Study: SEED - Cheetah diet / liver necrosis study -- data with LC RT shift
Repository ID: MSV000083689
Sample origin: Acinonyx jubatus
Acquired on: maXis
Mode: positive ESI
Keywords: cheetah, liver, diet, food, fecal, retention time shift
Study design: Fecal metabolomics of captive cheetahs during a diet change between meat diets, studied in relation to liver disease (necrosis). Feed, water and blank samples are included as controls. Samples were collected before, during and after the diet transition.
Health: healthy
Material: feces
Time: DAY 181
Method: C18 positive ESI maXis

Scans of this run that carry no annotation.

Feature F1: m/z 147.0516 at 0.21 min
67.0545 (43)
68.9835 (44)
72.0817 (464)
73.0861 (36)
84.0818 (1000)
84.9611 (305)
85.0850 (75)
86.0975 (299)
86.9908 (57)
112.1136 (182)

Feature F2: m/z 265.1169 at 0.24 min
81.0463 (75)
122.0735 (1000)
123.0764 (63)
132.1058 (142)
144.0505 (397)

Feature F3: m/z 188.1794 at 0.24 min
70.0659 (42)
72.0831 (99)
84.0823 (194)
84.9609 (1000)
86.9944 (109)
88.9534 (59)
100.0785 (119)
102.9724 (59)
114.0918 (37)
120.0817 (36)
125.9890 (54)
126.0921 (101)
128.0720 (44)
130.0871 (62)
132.1065 (127)
140.0595 (35)
170.0671 (57)
186.1169 (74)

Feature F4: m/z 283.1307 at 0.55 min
84.0819 (60)
84.9595 (378)
110.0723 (61)
136.0757 (117)
138.0229 (316)
146.9744 (81)
156.0326 (563)
157.0379 (56)
164.9841 (59)
174.0430 (273)
182.0798 (60)
184.0277 (925)
185.0293 (75)
192.0551 (84)
200.0016 (77)
202.0385 (1000)
203.0446 (62)
220.0517 (303)

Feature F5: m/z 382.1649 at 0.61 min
84.9594 (73)
138.0226 (59)
156.0330 (118)
174.0440 (84)
184.0280 (1000)
185.0318 (61)
192.0546 (33)
202.0384 (981)
203.0412 (64)
220.0484 (275)
283.0972 (170)
301.1065 (43)

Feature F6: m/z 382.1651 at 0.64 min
84.9596 (56)
138.0234 (80)
156.0330 (146)
174.0443 (76)
184.0280 (1000)
185.0299 (65)
192.0553 (35)
202.0388 (914)
203.0423 (77)
220.0495 (331)
283.0956 (161)
301.1084 (48)

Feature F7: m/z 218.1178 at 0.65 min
100.0752 (83)
119.0482 (80)
122.0571 (1000)
123.0594 (57)
128.0547 (277)
130.0674 (58)
137.0597 (734)
138.0221 (138)
146.0652 (222)
156.0131 (120)
156.0338 (332)
157.0320 (37)
158.0589 (62)
172.0061 (130)
174.0168 (91)
174.0422 (171)
190.0129 (73)
192.0549 (130)

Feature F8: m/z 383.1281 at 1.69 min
159.0880 (55)
187.1078 (59)
221.0108 (316)
223.0289 (1000)
224.0318 (53)
225.0282 (509)
239.0241 (146)
241.0396 (248)
243.0354 (62)

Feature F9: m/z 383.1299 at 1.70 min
120.0787 (45)
144.0819 (99)
159.0911 (112)
187.1085 (70)
221.0121 (312)
222.0143 (80)
223.0289 (1000)
224.0330 (69)
225.0291 (362)
239.0251 (229)
241.0391 (153)
243.0368 (62)

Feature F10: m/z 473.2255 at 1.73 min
116.0703 (134)
122.0582 (49)
161.0710 (51)
167.0768 (52)
195.0759 (573)
196.0824 (95)
223.0702 (1000)
224.0738 (124)
232.1492 (56)
241.0851 (47)
294.1431 (147)
295.1492 (51)
309.6811 (42)

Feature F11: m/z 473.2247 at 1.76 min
116.0708 (75)
166.0475 (38)
179.0837 (46)
195.0763 (589)
196.0806 (95)
213.0874 (39)
223.0725 (1000)
224.0750 (149)
276.1394 (31)
294.1452 (94)
322.1388 (81)

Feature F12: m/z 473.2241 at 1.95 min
116.0701 (152)
161.0709 (43)
166.0507 (34)
195.0764 (657)
196.0771 (59)
223.0717 (1000)
224.0744 (118)
232.1444 (31)
241.0811 (36)
294.1445 (94)
322.1380 (55)

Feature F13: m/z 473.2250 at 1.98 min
116.0706 (138)
166.0487 (45)
195.0768 (627)
196.0782 (57)
223.0712 (1000)
224.0738 (145)
294.1423 (67)
295.1442 (38)
322.1373 (45)
323.1442 (31)

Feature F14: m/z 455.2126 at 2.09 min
116.0726 (49)
166.0496 (57)
195.0770 (771)
196.0788 (82)
223.0708 (1000)
224.0754 (153)
232.1439 (77)
294.1479 (101)
322.1365 (64)

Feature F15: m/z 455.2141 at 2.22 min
116.0701 (139)
122.0602 (38)
166.0502 (38)
195.0764 (761)
196.0805 (114)
223.0709 (1000)
224.0732 (123)
232.1435 (43)
294.1447 (82)
322.1421 (60)

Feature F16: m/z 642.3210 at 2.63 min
72.0810 (326)
171.1488 (1000)
172.1526 (121)
175.1190 (277)
195.0781 (98)
199.1440 (688)
213.0864 (91)
214.1166 (186)
288.2037 (131)
313.1852 (223)
327.1268 (91)
402.2427 (150)
486.2300 (484)
486.7293 (219)
526.7275 (113)
534.7431 (90)
543.2532 (221)
543.7487 (91)

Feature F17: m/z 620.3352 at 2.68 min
248.9809 (43)
269.9340 (50)
289.9453 (50)
331.9526 (123)
333.9499 (85)
351.9582 (57)
373.9633 (60)
393.9694 (291)
395.9647 (44)
413.9765 (124)
415.9717 (144)
455.9897 (229)
457.9795 (80)
475.9925 (232)
477.9913 (429)
540.0062 (1000)
541.0079 (107)
558.0172 (406)

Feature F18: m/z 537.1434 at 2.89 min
86.0966 (30)
173.0936 (32)
205.0171 (825)
206.0214 (64)
223.0281 (1000)
224.0311 (78)
241.0386 (825)
242.0417 (55)
259.0501 (92)
371.0802 (484)
372.0846 (107)
389.0919 (48)

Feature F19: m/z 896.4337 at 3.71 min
155.0793 (53)
173.1285 (53)
201.1231 (75)
280.1306 (41)
286.1057 (60)
296.1623 (76)
341.1844 (69)
409.2437 (53)
522.3231 (46)
530.2758 (42)
540.3397 (1000)
541.3398 (257)
627.3671 (99)
728.4084 (45)
731.4237 (49)
767.4316 (98)
768.4326 (59)
896.4333 (72)

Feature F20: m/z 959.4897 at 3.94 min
86.0981 (44)
216.0975 (173)
228.1358 (86)
229.1216 (67)
234.1183 (53)
246.1462 (178)
262.1171 (84)
263.1223 (49)
295.1424 (184)
313.1485 (228)
333.1776 (110)
375.2038 (85)
376.2032 (54)
413.2048 (45)
430.2289 (1000)
431.2327 (236)
543.3198 (97)
758.3934 (45)

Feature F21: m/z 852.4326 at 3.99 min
217.1187 (189)
244.1303 (38)
255.0660 (134)
277.0450 (31)
339.0146 (31)
342.9659 (78)
343.9701 (31)
344.9609 (1000)
345.9661 (207)
346.9572 (308)
347.9621 (75)
362.9729 (78)
364.9732 (67)
599.0181 (43)

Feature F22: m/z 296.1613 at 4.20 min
96.0822 (141)
110.0602 (389)
124.0740 (1000)
125.0821 (514)
136.0766 (255)
164.0694 (299)
211.1227 (361)
212.1250 (96)
224.1295 (108)
225.1411 (161)
265.1346 (96)
269.1320 (139)
270.1324 (116)
271.1441 (220)
283.1447 (208)
284.1482 (101)
285.1603 (354)
286.1634 (167)

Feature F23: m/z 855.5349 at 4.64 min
302.1470 (57)
355.2628 (245)
356.2689 (59)
373.2731 (98)
387.2391 (57)
431.2769 (116)
432.2811 (57)
445.2575 (98)
446.2540 (51)
447.2683 (472)
448.2505 (116)
448.2720 (137)
463.2411 (55)
465.2573 (255)
466.2657 (94)
483.2587 (148)
651.3979 (65)
855.5319 (1000)

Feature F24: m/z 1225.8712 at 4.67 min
319.2473 (30)
337.2457 (31)
355.2628 (802)
356.2679 (211)
373.2755 (1000)
374.2750 (292)
375.2820 (43)
391.2839 (185)
431.2798 (34)
817.5916 (94)
855.5207 (39)

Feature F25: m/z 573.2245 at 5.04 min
166.0855 (254)
283.0581 (241)
284.0647 (45)
413.1976 (66)
431.1235 (36)
448.1387 (1000)
449.1389 (302)
450.1450 (48)
456.3494 (56)
493.1866 (33)
528.2021 (33)
529.2175 (44)

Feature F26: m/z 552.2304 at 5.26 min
163.1493 (77)
201.1654 (55)
357.2789 (77)
395.2251 (734)
396.2306 (214)
413.2375 (792)
414.2401 (215)
415.2437 (69)
431.2490 (285)
432.2498 (94)
449.2539 (78)
493.1939 (1000)
494.1977 (254)
495.1923 (119)
511.2039 (767)
512.2068 (210)
513.2164 (64)
529.2156 (311)

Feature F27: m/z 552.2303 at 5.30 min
357.2778 (85)
395.2276 (710)
396.2301 (196)
413.2364 (912)
414.2400 (269)
431.2457 (342)
432.2506 (85)
449.2607 (65)
493.1938 (753)
494.1984 (203)
495.1929 (68)
511.2038 (1000)
512.2067 (228)
513.2048 (85)
529.2135 (736)
530.2177 (174)
547.2290 (156)
548.2272 (83)

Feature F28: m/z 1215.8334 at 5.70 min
823.5414 (1000)
824.5449 (516)
825.5483 (144)

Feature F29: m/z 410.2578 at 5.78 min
119.0866 (342)
145.1014 (428)
147.1154 (865)
161.1332 (733)
169.0184 (346)
171.1220 (304)
215.1783 (496)
281.2214 (384)
309.2560 (1000)
311.2666 (286)
319.2410 (327)
327.2700 (767)
337.2481 (342)
355.2648 (831)
372.2569 (496)
397.3152 (327)

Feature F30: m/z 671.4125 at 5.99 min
140.0648 (47)
181.0860 (50)
671.4163 (1000)

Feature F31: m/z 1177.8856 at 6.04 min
339.2687 (54)
357.2792 (1000)
358.2825 (277)
359.2863 (36)
375.2895 (223)
376.2928 (60)
767.5822 (37)
785.5922 (214)
786.5963 (125)
787.5994 (31)

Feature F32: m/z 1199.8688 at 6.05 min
415.2825 (1000)
416.2859 (260)
417.2889 (42)
433.2929 (120)
434.2965 (31)
807.5746 (182)
808.5782 (101)

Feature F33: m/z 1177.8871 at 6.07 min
339.2687 (138)
340.2721 (35)
357.2794 (1000)
358.2826 (544)
359.2858 (70)
375.2896 (349)
376.2930 (91)
393.3003 (38)
767.5832 (53)
785.5934 (252)
786.5967 (143)
787.6005 (38)

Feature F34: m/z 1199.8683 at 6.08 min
413.2668 (84)
415.2827 (1000)
416.2862 (262)
417.2894 (43)
433.2933 (118)
434.2969 (31)
807.5754 (176)
808.5789 (94)

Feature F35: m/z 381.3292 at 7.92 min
111.0348 (63)
113.0149 (60)
129.0472 (283)
145.0442 (159)
155.0684 (49)
347.2885 (76)
361.3143 (50)
363.3243 (130)
365.2982 (107)
381.3281 (1000)

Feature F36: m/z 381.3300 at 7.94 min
80.9475 (48)
111.0356 (172)
113.0177 (55)
127.0314 (99)
129.0473 (462)
130.0506 (49)
145.0436 (202)
184.8885 (55)
209.0762 (48)
293.1798 (52)
363.3180 (114)
365.3001 (44)
381.3286 (1000)

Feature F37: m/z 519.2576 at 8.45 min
195.0984 (50)
291.1176 (45)
301.2161 (58)
517.2772 (52)
519.2618 (1000)

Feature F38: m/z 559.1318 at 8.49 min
559.1296 (1000)
559.4219 (219)
559.5201 (49)

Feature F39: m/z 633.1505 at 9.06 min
165.0544 (19)
223.0644 (44)
224.0633 (16)
225.0618 (40)
281.0543 (16)
283.0417 (16)
285.0085 (38)
299.0625 (32)
301.0639 (19)
341.0196 (17)
343.0141 (23)
355.0683 (69)
356.0710 (26)
357.0689 (106)
358.0663 (35)
359.0240 (21)
373.0999 (16)
633.1505 (1000)

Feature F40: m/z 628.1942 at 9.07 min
223.0629 (483)
224.0623 (135)
225.0425 (147)
266.9984 (157)
281.0500 (152)
285.0111 (423)
286.0103 (123)
299.0616 (323)
300.0628 (116)
341.0176 (148)
355.0700 (1000)
356.0685 (368)
357.0685 (171)
359.0313 (148)
360.0313 (139)
371.1017 (258)
372.1029 (125)
373.0792 (68)

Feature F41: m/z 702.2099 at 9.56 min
167.0571 (84)
223.0637 (428)
225.0424 (257)
281.0504 (323)
285.0091 (228)
297.0809 (161)
299.0595 (539)
300.0663 (145)
341.0150 (177)
355.0696 (1000)
356.0696 (346)
357.0678 (99)
359.0295 (363)
360.0278 (164)
371.0968 (179)
373.0984 (120)
429.0863 (294)
430.0891 (152)

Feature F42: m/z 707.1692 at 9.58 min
223.0645 (21)
225.0545 (17)
283.0476 (13)
285.0058 (22)
299.0687 (16)
300.0632 (21)
355.0702 (29)
356.0699 (43)
357.0716 (47)
359.0291 (14)
431.0897 (19)
707.1677 (1000)

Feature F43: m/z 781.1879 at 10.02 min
123.0385 (15)
165.0527 (16)
167.0614 (15)
197.0792 (19)
223.0598 (19)
235.1003 (15)
265.1104 (16)
285.0137 (24)
297.0788 (16)
299.0635 (18)
341.0126 (14)
343.0141 (14)
355.0687 (35)
356.0689 (44)
357.0658 (50)
361.0259 (14)
373.1020 (18)
781.1893 (1000)

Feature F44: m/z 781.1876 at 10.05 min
149.0477 (27)
224.0627 (32)
225.0413 (22)
237.1119 (24)
281.0556 (22)
285.0107 (28)
286.0055 (20)
299.0571 (36)
343.0163 (19)
355.0695 (55)
356.0703 (77)
357.0666 (65)
358.0761 (20)
361.0336 (20)
371.1028 (26)
373.1084 (26)
431.0839 (27)
781.1893 (1000)

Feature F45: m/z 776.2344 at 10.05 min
149.0443 (130)
221.0877 (97)
223.0626 (244)
267.0048 (95)
281.0515 (206)
285.0115 (196)
299.0627 (356)
300.0629 (135)
301.0597 (106)
341.0185 (262)
355.0691 (1000)
356.0704 (350)
357.0681 (237)
359.0280 (258)
360.0290 (104)
361.0205 (106)
371.1000 (323)
429.0891 (228)

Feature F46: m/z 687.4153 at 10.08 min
80.9480 (37)
123.0397 (38)
205.0452 (28)
209.0849 (27)
295.1554 (38)
311.1514 (26)
387.1969 (27)
684.4484 (36)
685.4383 (333)
685.5573 (26)
687.4166 (1000)

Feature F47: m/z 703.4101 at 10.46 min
123.0403 (57)
137.0565 (62)
209.0796 (43)
237.1143 (69)
355.0617 (47)
379.1692 (42)
483.2305 (110)
497.2802 (50)
645.3659 (177)
646.3602 (103)
647.3625 (48)
671.3841 (1000)
672.3882 (548)
673.3893 (95)
685.4077 (133)
686.3950 (69)
701.4006 (84)
703.4109 (431)

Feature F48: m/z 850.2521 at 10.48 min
223.0638 (219)
225.0424 (79)
266.9995 (91)
281.0507 (146)
285.0103 (161)
297.0828 (99)
299.0628 (240)
341.0178 (142)
355.0692 (1000)
356.0706 (284)
357.0677 (167)
359.0294 (239)
360.0284 (113)
371.1008 (312)
372.0996 (82)
429.0899 (215)
430.0925 (92)
445.1208 (104)

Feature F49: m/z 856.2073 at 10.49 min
211.0921 (47)
223.0623 (119)
224.0668 (48)
225.0459 (96)
285.0078 (72)
286.0109 (47)
299.0624 (112)
300.0635 (57)
355.0713 (192)
356.0672 (211)
357.0697 (228)
358.0687 (170)
359.0318 (120)
361.0266 (117)
371.1074 (60)
372.1006 (78)
431.0905 (82)
856.2106 (1000)

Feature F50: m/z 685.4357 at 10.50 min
123.0400 (55)
195.0973 (86)
209.0776 (105)
211.0937 (65)
221.1129 (55)
235.1251 (58)
237.1109 (73)
251.0919 (60)
253.1318 (57)
267.1220 (116)
281.1342 (63)
311.1436 (66)
323.1838 (61)
331.1899 (54)
410.1881 (62)
683.3559 (76)
683.4302 (124)
685.4359 (1000)

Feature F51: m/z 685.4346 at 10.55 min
123.0418 (62)
137.0570 (173)
163.0700 (56)
193.0824 (60)
195.1006 (79)
197.0765 (73)
211.0974 (72)
255.1327 (66)
267.1136 (51)
295.1564 (51)
307.1475 (83)
323.1441 (91)
353.1611 (54)
367.1627 (76)
369.1478 (56)
683.3320 (60)
683.4339 (173)
685.4391 (1000)

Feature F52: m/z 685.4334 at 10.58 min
123.0421 (127)
137.0561 (72)
163.0727 (90)
181.0853 (95)
193.0816 (77)
197.0789 (62)
209.0760 (102)
221.1146 (62)
251.1221 (61)
253.0997 (70)
265.1056 (70)
279.1555 (70)
281.1396 (66)
327.1612 (73)
341.1574 (72)
683.4221 (82)
683.4604 (72)
685.4348 (1000)

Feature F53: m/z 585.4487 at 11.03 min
123.0426 (40)
137.0556 (37)
149.0547 (24)
177.0877 (23)
195.0982 (45)
197.0773 (30)
207.1035 (25)
221.1129 (26)
223.0958 (42)
237.1107 (24)
251.1204 (23)
297.1308 (26)
529.3911 (76)
530.3906 (35)
582.3719 (80)
583.2905 (39)
583.3643 (36)
585.4506 (1000)

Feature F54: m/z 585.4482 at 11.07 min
80.9469 (62)
123.0420 (191)
137.0578 (114)
158.9652 (96)
163.0007 (68)
181.0823 (70)
197.0783 (68)
209.0792 (71)
221.1171 (63)
226.9504 (62)
279.1544 (58)
311.1477 (67)
323.1500 (57)
529.3810 (75)
582.3690 (340)
583.2996 (65)
583.3629 (81)
585.4489 (1000)

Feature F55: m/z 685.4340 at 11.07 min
64.9787 (34)
107.9668 (45)
153.0501 (44)
211.0919 (34)
223.0944 (53)
226.9519 (74)
237.1090 (60)
251.0907 (36)
307.1489 (48)
311.1428 (39)
348.9819 (34)
365.1868 (34)
683.3547 (38)
683.4315 (96)
683.5667 (65)
683.6188 (39)
685.4375 (1000)

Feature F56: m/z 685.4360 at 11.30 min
685.3051 (8)
685.4355 (1000)

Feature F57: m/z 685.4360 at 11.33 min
685.4355 (1000)

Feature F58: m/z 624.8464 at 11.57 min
80.9467 (34)
90.9761 (65)
123.0427 (31)
137.0573 (43)
158.9635 (92)
165.0538 (32)
216.9234 (129)
218.9154 (31)
226.9522 (194)
475.9923 (36)
477.9919 (45)
540.0021 (115)
541.0146 (46)
558.0121 (56)
621.3778 (39)
622.0293 (1000)
622.4303 (34)
623.0347 (209)

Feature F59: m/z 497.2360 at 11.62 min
90.9761 (454)
123.0415 (170)
137.0551 (88)
158.9638 (1000)
162.9961 (95)
177.0904 (74)
179.0667 (64)
181.0829 (71)
193.0833 (64)
226.9506 (422)
237.1128 (75)
267.1196 (60)
309.1634 (57)
494.3171 (56)
494.5645 (64)
495.2306 (87)
495.2769 (75)
497.2425 (71)

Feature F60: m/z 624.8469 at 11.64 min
90.9763 (66)
123.0431 (37)
132.9871 (36)
158.9640 (131)
197.0838 (31)
216.9213 (173)
218.9194 (44)
226.9527 (194)
393.9663 (41)
475.9943 (53)
477.9915 (46)
540.0047 (145)
558.0130 (44)
621.4188 (52)
622.0277 (1000)
622.4232 (57)
623.0292 (176)

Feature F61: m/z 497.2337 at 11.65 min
90.9763 (801)
123.0440 (118)
132.9880 (76)
137.0565 (61)
158.9636 (1000)
177.0897 (69)
181.0845 (65)
226.9506 (384)
237.1086 (97)
295.1187 (112)
295.1510 (99)
323.1458 (88)
494.2307 (63)
494.3127 (130)
494.5679 (140)
495.2353 (96)
495.3180 (82)
495.3622 (62)

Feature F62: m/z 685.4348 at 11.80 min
123.0421 (28)
132.9872 (28)
137.0584 (20)
158.9637 (44)
195.0995 (19)
195.9718 (16)
206.8926 (15)
209.0748 (16)
216.9215 (38)
226.9517 (33)
231.0583 (16)
237.1089 (15)
311.1455 (18)
353.1783 (15)
397.1849 (15)
683.4001 (16)
683.6358 (22)
685.4357 (1000)

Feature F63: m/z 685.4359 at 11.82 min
123.0408 (28)
158.9633 (64)
163.0730 (23)
173.0182 (14)
175.0355 (17)
195.0975 (15)
216.9238 (30)
218.9208 (16)
221.1091 (14)
226.9516 (59)
237.1134 (16)
255.1218 (18)
293.1328 (18)
343.2221 (19)
683.3447 (18)
683.4343 (23)
683.6089 (16)
685.4367 (1000)

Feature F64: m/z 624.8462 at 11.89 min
90.9767 (80)
123.0421 (49)
132.9872 (35)
158.9626 (158)
196.0701 (31)
209.0826 (38)
216.9213 (240)
226.9505 (243)
251.1226 (34)
295.1140 (33)
329.9588 (35)
393.9736 (30)
455.9871 (55)
477.9899 (59)
540.0076 (209)
558.0203 (31)
622.0295 (1000)
623.0312 (228)

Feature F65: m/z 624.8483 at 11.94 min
90.9767 (66)
123.0419 (44)
158.9656 (125)
162.9959 (39)
216.9228 (203)
218.9180 (46)
226.9514 (321)
237.1102 (48)
294.9422 (41)
352.8975 (43)
393.9695 (56)
455.9905 (41)
477.9873 (52)
540.0103 (103)
558.0144 (47)
621.9619 (44)
622.0295 (1000)
623.0332 (197)

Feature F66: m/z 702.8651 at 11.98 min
90.9747 (81)
107.9665 (46)
148.0028 (45)
158.9644 (328)
161.0164 (62)
206.8910 (50)
216.9220 (111)
226.9515 (1000)
294.9358 (87)
362.9265 (112)
425.2126 (51)
699.3530 (51)
700.4407 (41)
701.3447 (53)

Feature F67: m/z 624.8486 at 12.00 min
90.9769 (52)
158.9637 (86)
200.9490 (33)
216.9227 (240)
218.9201 (97)
226.9515 (230)
393.9750 (74)
477.9860 (55)
540.0040 (122)
558.0202 (47)
621.4194 (51)
622.0280 (1000)
623.0302 (178)

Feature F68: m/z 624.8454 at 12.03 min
90.9762 (107)
158.9637 (102)
181.0824 (30)
216.9214 (140)
218.9200 (60)
226.9521 (159)
477.9937 (35)
540.0015 (118)
622.0284 (1000)
623.0288 (163)

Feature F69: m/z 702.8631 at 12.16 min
90.9763 (69)
158.9638 (253)
226.9512 (1000)
227.9552 (43)
294.9393 (45)
362.9261 (142)
430.9140 (69)

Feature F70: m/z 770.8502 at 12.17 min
158.9638 (151)
226.9514 (1000)
227.9576 (37)
294.9385 (74)
362.9254 (217)
430.9129 (109)
